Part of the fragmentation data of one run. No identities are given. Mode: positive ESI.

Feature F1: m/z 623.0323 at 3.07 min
291.147 Th / 25.8
331.954 Th / 28.3
393.972 Th / 47.3
413.977 Th / 25.2
455.987 Th / 29.4
477.992 Th / 31.8
540.008 Th / 73.1
558.015 Th / 25.5
623.030 Th / 100.0

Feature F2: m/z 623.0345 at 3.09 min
291.146 Th / 33.0
393.968 Th / 30.9
413.980 Th / 23.9
415.971 Th / 16.2
475.993 Th / 30.4
477.988 Th / 36.7
540.006 Th / 67.1
623.032 Th / 100.0

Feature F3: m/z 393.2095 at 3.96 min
84.082 Th / 3.0
216.088 Th / 7.8
240.088 Th / 3.7
391.198 Th / 10.1
393.210 Th / 100.0

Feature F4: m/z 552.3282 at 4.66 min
72.081 Th / 17.8
127.086 Th / 3.0
188.071 Th / 47.3
189.074 Th / 4.7
205.097 Th / 56.4
206.100 Th / 6.9
291.146 Th / 5.0
304.165 Th / 100.0
305.170 Th / 17.0

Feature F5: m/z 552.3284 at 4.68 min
72.081 Th / 20.4
86.097 Th / 2.2
127.087 Th / 3.9
188.071 Th / 45.8
189.074 Th / 5.8
205.097 Th / 55.2
206.101 Th / 5.2
304.166 Th / 100.0
305.170 Th / 15.9

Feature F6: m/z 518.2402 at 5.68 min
98.097 Th / 3.5
112.112 Th / 9.3
211.180 Th / 4.7
239.175 Th / 5.4
251.138 Th / 8.1
253.142 Th / 4.5
273.066 Th / 17.9
288.089 Th / 100.0
289.091 Th / 11.6
290.086 Th / 3.8
291.144 Th / 5.9

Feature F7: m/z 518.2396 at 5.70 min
86.097 Th / 4.1
98.097 Th / 4.2
112.112 Th / 16.2
211.180 Th / 9.2
239.175 Th / 8.7
253.140 Th / 4.6
273.066 Th / 14.5
288.089 Th / 100.0
289.092 Th / 12.7
291.146 Th / 7.1

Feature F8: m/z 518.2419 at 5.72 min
98.096 Th / 5.3
112.112 Th / 17.2
211.180 Th / 9.7
239.176 Th / 11.7
251.133 Th / 6.9
273.066 Th / 17.5
288.089 Th / 100.0
289.092 Th / 17.4
291.145 Th / 5.3

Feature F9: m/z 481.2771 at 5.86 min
251.125 Th / 100.0
252.128 Th / 12.8
253.141 Th / 55.5
254.143 Th / 3.6

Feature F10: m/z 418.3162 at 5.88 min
142.159 Th / 100.0
143.162 Th / 10.9
188.165 Th / 99.6
189.168 Th / 12.0

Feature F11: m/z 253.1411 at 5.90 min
251.126 Th / 13.1
253.141 Th / 100.0

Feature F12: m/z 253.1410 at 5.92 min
251.126 Th / 10.8
253.141 Th / 100.0

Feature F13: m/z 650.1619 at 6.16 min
120.065 Th / 9.3
153.995 Th / 5.9
167.027 Th / 5.5
185.039 Th / 9.9
187.054 Th / 9.4
199.052 Th / 4.6
209.038 Th / 11.1
216.080 Th / 8.0
226.065 Th / 5.4
227.049 Th / 18.6
228.081 Th / 6.3
244.075 Th / 26.0
246.090 Th / 5.3
272.070 Th / 7.6
631.141 Th / 3.9
641.159 Th / 3.9
650.160 Th / 100.0

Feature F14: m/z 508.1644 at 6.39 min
162.092 Th / 3.2
183.068 Th / 30.3
184.073 Th / 3.2
216.048 Th / 100.0
217.051 Th / 12.4
508.162 Th / 8.5

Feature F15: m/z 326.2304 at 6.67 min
325.199 Th / 10.9
326.230 Th / 100.0

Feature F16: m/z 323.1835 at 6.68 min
306.205 Th / 13.5
321.166 Th / 12.5
323.183 Th / 100.0

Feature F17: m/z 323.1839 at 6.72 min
321.167 Th / 13.4
323.183 Th / 100.0

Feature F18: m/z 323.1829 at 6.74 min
305.211 Th / 10.0
306.208 Th / 11.1
323.183 Th / 100.0

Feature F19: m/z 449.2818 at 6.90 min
136.061 Th / 18.8
137.046 Th / 49.6
138.048 Th / 5.9
235.131 Th / 100.0
236.134 Th / 14.6
237.146 Th / 14.2
447.261 Th / 4.3
449.276 Th / 16.7

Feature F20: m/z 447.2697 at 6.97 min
136.062 Th / 8.2
137.046 Th / 47.1
235.131 Th / 100.0
236.134 Th / 14.0

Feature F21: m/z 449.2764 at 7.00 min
136.062 Th / 4.7
137.046 Th / 100.0
138.049 Th / 7.1
235.130 Th / 47.5
236.134 Th / 8.7
449.275 Th / 31.2

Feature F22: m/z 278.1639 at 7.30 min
81.070 Th / 43.9
91.054 Th / 30.0
93.070 Th / 48.0
95.085 Th / 100.0
107.085 Th / 55.9
121.101 Th / 48.7
149.023 Th / 84.1

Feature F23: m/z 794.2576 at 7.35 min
141.012 Th / 6.4
184.054 Th / 81.5
185.057 Th / 7.0
198.033 Th / 4.4
212.048 Th / 16.5
241.075 Th / 100.0
242.078 Th / 11.4
269.072 Th / 16.7
271.108 Th / 99.7
272.110 Th / 12.6
299.102 Th / 13.0
356.122 Th / 3.8
439.137 Th / 12.4
496.161 Th / 11.7
539.170 Th / 7.1
567.165 Th / 29.9
568.168 Th / 8.3
794.255 Th / 47.6

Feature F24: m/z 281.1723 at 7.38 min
279.156 Th / 34.9
281.172 Th / 100.0

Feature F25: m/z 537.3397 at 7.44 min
279.157 Th / 100.0
280.161 Th / 19.0
281.172 Th / 19.7

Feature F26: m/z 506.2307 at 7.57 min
151.050 Th / 7.1
153.066 Th / 21.8
166.050 Th / 28.5
184.061 Th / 17.7
196.108 Th / 47.2
197.110 Th / 7.3
209.092 Th / 100.0
210.097 Th / 13.5
226.119 Th / 24.0
236.140 Th / 25.6
237.087 Th / 8.1
254.114 Th / 17.8
282.145 Th / 48.9
283.147 Th / 9.0
351.664 Th / 9.1
365.660 Th / 10.3
477.207 Th / 11.6
506.230 Th / 15.6

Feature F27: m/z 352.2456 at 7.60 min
93.070 Th / 5.5
350.230 Th / 22.3
352.245 Th / 100.0

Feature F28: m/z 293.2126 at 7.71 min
93.071 Th / 28.5
95.086 Th / 36.7
105.071 Th / 37.6
107.085 Th / 30.5
121.101 Th / 29.8
149.106 Th / 47.2
151.112 Th / 39.7
209.078 Th / 72.7
275.201 Th / 37.2
277.218 Th / 56.6
291.146 Th / 100.0
293.215 Th / 98.2

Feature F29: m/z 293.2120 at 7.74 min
79.054 Th / 33.8
81.070 Th / 53.1
91.054 Th / 27.1
93.070 Th / 39.6
95.086 Th / 32.3
105.070 Th / 42.3
209.079 Th / 56.8
275.202 Th / 31.5
277.217 Th / 45.2
291.147 Th / 91.4
293.212 Th / 100.0

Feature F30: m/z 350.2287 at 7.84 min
349.198 Th / 65.0
350.231 Th / 100.0

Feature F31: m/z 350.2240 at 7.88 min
83.086 Th / 100.0
277.216 Th / 96.4
295.227 Th / 89.2

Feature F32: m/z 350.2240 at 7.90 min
81.070 Th / 100.0
155.106 Th / 92.0

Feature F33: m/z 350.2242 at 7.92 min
99.081 Th / 86.6
155.107 Th / 100.0

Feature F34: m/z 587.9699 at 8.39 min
100.076 Th / 8.7
135.117 Th / 4.9
149.132 Th / 4.7
161.133 Th / 8.8
175.148 Th / 7.9
201.164 Th / 10.9
215.180 Th / 5.6
307.189 Th / 9.2
321.257 Th / 9.9
339.269 Th / 31.4
340.273 Th / 8.2
356.295 Th / 100.0
357.298 Th / 27.8
358.305 Th / 5.1
374.305 Th / 60.6
375.310 Th / 15.2
392.316 Th / 11.6
392.820 Th / 4.4

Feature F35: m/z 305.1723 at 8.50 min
305.172 Th / 100.0

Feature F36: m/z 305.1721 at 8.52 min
305.173 Th / 100.0

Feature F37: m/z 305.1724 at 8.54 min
305.173 Th / 100.0

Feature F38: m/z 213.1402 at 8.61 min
91.055 Th / 5.0
135.091 Th / 11.9
197.107 Th / 9.8
198.116 Th / 8.9
213.139 Th / 100.0

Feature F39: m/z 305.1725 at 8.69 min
304.192 Th / 2.5
305.173 Th / 100.0

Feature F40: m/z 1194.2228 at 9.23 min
1068.119 Th / 2.7
1086.129 Th / 9.5
1087.130 Th / 4.5
1088.129 Th / 3.2
1103.155 Th / 2.9
1118.154 Th / 6.4
1119.157 Th / 4.2
1143.188 Th / 6.1
1144.187 Th / 4.1
1145.185 Th / 2.6
1161.197 Th / 16.4
1162.201 Th / 10.7
1163.195 Th / 8.0
1164.199 Th / 3.2
1175.213 Th / 5.5
1176.218 Th / 4.0
1177.213 Th / 2.9
1194.225 Th / 100.0

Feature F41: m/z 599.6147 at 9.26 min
76.076 Th / 100.0
168.011 Th / 49.1
186.022 Th / 21.0
219.060 Th / 15.0
308.017 Th / 38.3
326.027 Th / 38.0
348.047 Th / 24.5
366.058 Th / 22.4
550.576 Th / 16.1
551.077 Th / 21.7
551.576 Th / 15.0
559.585 Th / 23.7
560.083 Th / 35.3
560.582 Th / 33.5
561.083 Th / 16.3
588.611 Th / 23.9
589.110 Th / 27.3
597.616 Th / 36.7

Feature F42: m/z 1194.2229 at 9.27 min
1028.083 Th / 3.0
1086.127 Th / 9.6
1087.128 Th / 5.0
1088.123 Th / 3.0
1103.146 Th / 3.5
1118.157 Th / 7.4
1119.154 Th / 3.9
1120.152 Th / 3.2
1143.182 Th / 6.5
1144.187 Th / 4.2
1161.194 Th / 18.6
1162.197 Th / 11.0
1163.193 Th / 8.5
1164.194 Th / 3.3
1175.209 Th / 7.3
1176.217 Th / 4.0
1177.213 Th / 3.5
1194.224 Th / 100.0

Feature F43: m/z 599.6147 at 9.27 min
76.076 Th / 100.0
168.011 Th / 45.4
186.022 Th / 22.4
219.059 Th / 15.4
308.015 Th / 37.9
326.026 Th / 33.6
348.047 Th / 20.4
366.058 Th / 22.3
550.575 Th / 15.7
551.076 Th / 17.7
551.576 Th / 14.6
559.581 Th / 24.7
560.083 Th / 34.9
560.581 Th / 27.9
588.609 Th / 27.5
589.108 Th / 27.0
597.614 Th / 28.6
598.114 Th / 35.5

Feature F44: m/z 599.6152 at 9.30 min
76.076 Th / 100.0
168.011 Th / 48.5
186.022 Th / 26.4
219.059 Th / 17.9
308.016 Th / 29.6
326.027 Th / 28.8
348.048 Th / 18.2
366.060 Th / 20.2
550.574 Th / 15.0
551.076 Th / 19.7
559.585 Th / 19.5
560.082 Th / 32.9
560.581 Th / 27.6
588.611 Th / 25.8
589.108 Th / 23.6
589.610 Th / 15.4
597.615 Th / 37.1
598.115 Th / 38.9

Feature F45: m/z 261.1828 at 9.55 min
183.091 Th / 5.9
211.122 Th / 4.3
259.128 Th / 5.3
261.183 Th / 100.0

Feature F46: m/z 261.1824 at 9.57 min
183.092 Th / 2.9
261.182 Th / 100.0

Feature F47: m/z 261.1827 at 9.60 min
261.145 Th / 24.8
261.182 Th / 100.0

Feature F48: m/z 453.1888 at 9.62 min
237.145 Th / 16.1
453.189 Th / 100.0

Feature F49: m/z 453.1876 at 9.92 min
452.273 Th / 13.7
453.186 Th / 100.0

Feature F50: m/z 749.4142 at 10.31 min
159.092 Th / 3.4
333.203 Th / 6.0
335.219 Th / 16.7
437.194 Th / 62.8
438.198 Th / 13.4
749.407 Th / 100.0

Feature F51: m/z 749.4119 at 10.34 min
333.202 Th / 5.3
335.218 Th / 14.3
437.194 Th / 71.6
438.197 Th / 13.7
749.406 Th / 100.0

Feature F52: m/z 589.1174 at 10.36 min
76.075 Th / 100.0
166.032 Th / 79.6
167.032 Th / 15.9
168.012 Th / 25.0
184.043 Th / 48.3
239.085 Th / 62.1
350.064 Th / 25.8
368.073 Th / 33.9
371.032 Th / 12.4
542.577 Th / 13.1
551.582 Th / 65.3
552.082 Th / 40.9
552.581 Th / 29.3
564.097 Th / 12.6
580.111 Th / 49.1
580.613 Th / 26.6
581.111 Th / 20.8
589.117 Th / 82.3

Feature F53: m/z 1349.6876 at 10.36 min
1348.682 Th / 100.0
1349.181 Th / 2.6
1349.685 Th / 82.5

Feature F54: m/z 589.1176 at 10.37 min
76.075 Th / 100.0
166.032 Th / 86.1
167.031 Th / 15.9
168.012 Th / 29.5
184.043 Th / 38.3
239.085 Th / 58.3
350.063 Th / 32.0
368.075 Th / 36.6
370.029 Th / 14.4
371.034 Th / 14.2
379.034 Th / 16.0
551.581 Th / 48.1
552.083 Th / 25.9
552.582 Th / 18.8
580.111 Th / 31.7
580.612 Th / 21.4
581.111 Th / 15.3
589.115 Th / 49.9

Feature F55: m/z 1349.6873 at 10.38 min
1348.682 Th / 100.0
1349.186 Th / 2.5
1349.686 Th / 85.0
1350.185 Th / 1.3

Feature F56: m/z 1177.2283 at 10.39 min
1070.131 Th / 8.6
1071.133 Th / 4.8
1072.130 Th / 3.4
1102.159 Th / 4.5
1103.160 Th / 1.9
1104.157 Th / 2.0
1127.193 Th / 2.9
1128.195 Th / 1.5
1129.194 Th / 1.4
1145.199 Th / 13.7
1146.202 Th / 8.5
1147.200 Th / 5.6
1148.194 Th / 2.1
1159.213 Th / 2.8
1160.217 Th / 1.8
1177.226 Th / 100.0

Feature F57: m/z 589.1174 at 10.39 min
76.076 Th / 100.0
166.032 Th / 89.1
167.032 Th / 15.1
168.012 Th / 27.5
184.043 Th / 41.3
239.085 Th / 68.8
350.063 Th / 35.9
368.073 Th / 35.4
370.029 Th / 15.2
371.034 Th / 13.1
379.034 Th / 15.8
551.583 Th / 44.4
552.083 Th / 26.8
552.583 Th / 17.5
580.111 Th / 30.0
580.613 Th / 18.8
581.112 Th / 14.0
589.117 Th / 55.2

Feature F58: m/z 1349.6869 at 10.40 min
1348.683 Th / 100.0
1349.182 Th / 2.3
1349.685 Th / 85.3
1350.187 Th / 1.4

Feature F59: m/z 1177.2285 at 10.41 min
1070.133 Th / 8.9
1071.133 Th / 5.9
1072.130 Th / 3.3
1073.126 Th / 1.2
1102.160 Th / 4.7
1103.155 Th / 2.8
1127.191 Th / 2.6
1128.193 Th / 1.7
1145.198 Th / 15.2
1146.200 Th / 9.5
1147.197 Th / 6.5
1148.193 Th / 2.6
1159.211 Th / 3.3
1160.221 Th / 1.9
1161.218 Th / 1.5
1177.225 Th / 100.0

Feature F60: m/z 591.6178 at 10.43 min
76.076 Th / 100.0
166.032 Th / 71.5
167.033 Th / 19.1
168.012 Th / 25.5
184.042 Th / 44.3
186.022 Th / 16.3
239.085 Th / 57.3
350.062 Th / 17.9
368.074 Th / 25.6
551.582 Th / 18.3
552.082 Th / 43.0
552.581 Th / 38.5
553.083 Th / 22.2
580.613 Th / 27.9
581.112 Th / 25.8
581.613 Th / 18.8
589.617 Th / 37.3
590.117 Th / 40.2

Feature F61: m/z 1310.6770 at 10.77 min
1309.671 Th / 100.0
1310.674 Th / 80.1

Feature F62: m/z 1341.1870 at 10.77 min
1309.672 Th / 100.0
1310.676 Th / 73.5
1311.676 Th / 30.2
1312.682 Th / 9.5
1341.192 Th / 4.7

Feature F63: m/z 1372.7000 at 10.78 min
1371.697 Th / 100.0
1372.201 Th / 4.5
1372.700 Th / 85.6
1373.195 Th / 2.4

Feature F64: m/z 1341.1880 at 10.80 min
1309.671 Th / 100.0
1310.673 Th / 82.5
1311.676 Th / 33.8
1312.682 Th / 10.5
1341.183 Th / 5.6

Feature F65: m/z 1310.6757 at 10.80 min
1309.671 Th / 100.0
1310.167 Th / 1.1
1310.673 Th / 78.7

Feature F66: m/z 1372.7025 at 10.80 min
1371.698 Th / 100.0
1372.200 Th / 4.9
1372.701 Th / 85.1
1373.200 Th / 2.7

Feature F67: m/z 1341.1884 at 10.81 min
1309.670 Th / 100.0
1310.673 Th / 76.3
1311.676 Th / 33.1
1312.677 Th / 8.6
1313.683 Th / 2.4
1341.183 Th / 6.0

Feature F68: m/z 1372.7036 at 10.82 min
1371.698 Th / 100.0
1372.202 Th / 5.5
1372.700 Th / 89.6
1373.198 Th / 2.8

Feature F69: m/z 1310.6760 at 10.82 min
1309.671 Th / 100.0
1310.674 Th / 77.9

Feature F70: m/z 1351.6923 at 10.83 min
1309.673 Th / 100.0
1310.675 Th / 77.1
1311.678 Th / 30.2
1312.680 Th / 11.0
1341.181 Th / 6.0

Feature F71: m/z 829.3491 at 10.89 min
281.100 Th / 13.3
367.135 Th / 10.8
381.152 Th / 9.4
419.217 Th / 8.5
453.173 Th / 6.9
467.190 Th / 9.7
553.226 Th / 5.5
829.345 Th / 100.0

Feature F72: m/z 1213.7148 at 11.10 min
159.091 Th / 5.3
272.176 Th / 3.1
300.171 Th / 8.1
318.181 Th / 5.8
399.239 Th / 5.7
413.254 Th / 3.6
484.291 Th / 3.6
486.252 Th / 3.7
597.374 Th / 4.3
617.346 Th / 3.7
783.457 Th / 3.7
896.536 Th / 6.3
1082.613 Th / 3.7
1213.710 Th / 100.0

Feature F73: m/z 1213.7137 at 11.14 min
159.090 Th / 4.1
199.144 Th / 2.4
286.155 Th / 3.0
300.172 Th / 9.0
318.182 Th / 6.2
385.225 Th / 2.5
399.239 Th / 4.8
413.255 Th / 3.2
484.293 Th / 3.2
486.250 Th / 3.7
498.310 Th / 5.5
597.376 Th / 4.9
617.342 Th / 2.6
783.458 Th / 3.3
896.537 Th / 5.6
897.542 Th / 3.7
1082.616 Th / 3.0
1213.711 Th / 100.0

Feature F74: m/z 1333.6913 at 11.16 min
1332.690 Th / 100.0
1333.694 Th / 80.0

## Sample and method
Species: Burkholderia cenocepacia
Acquired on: impact II
Genotype: wild type
Method: positive mode, impact II
Medium: synthetic CF sputum medium (SCFM2)
Strain: K56-2
Title: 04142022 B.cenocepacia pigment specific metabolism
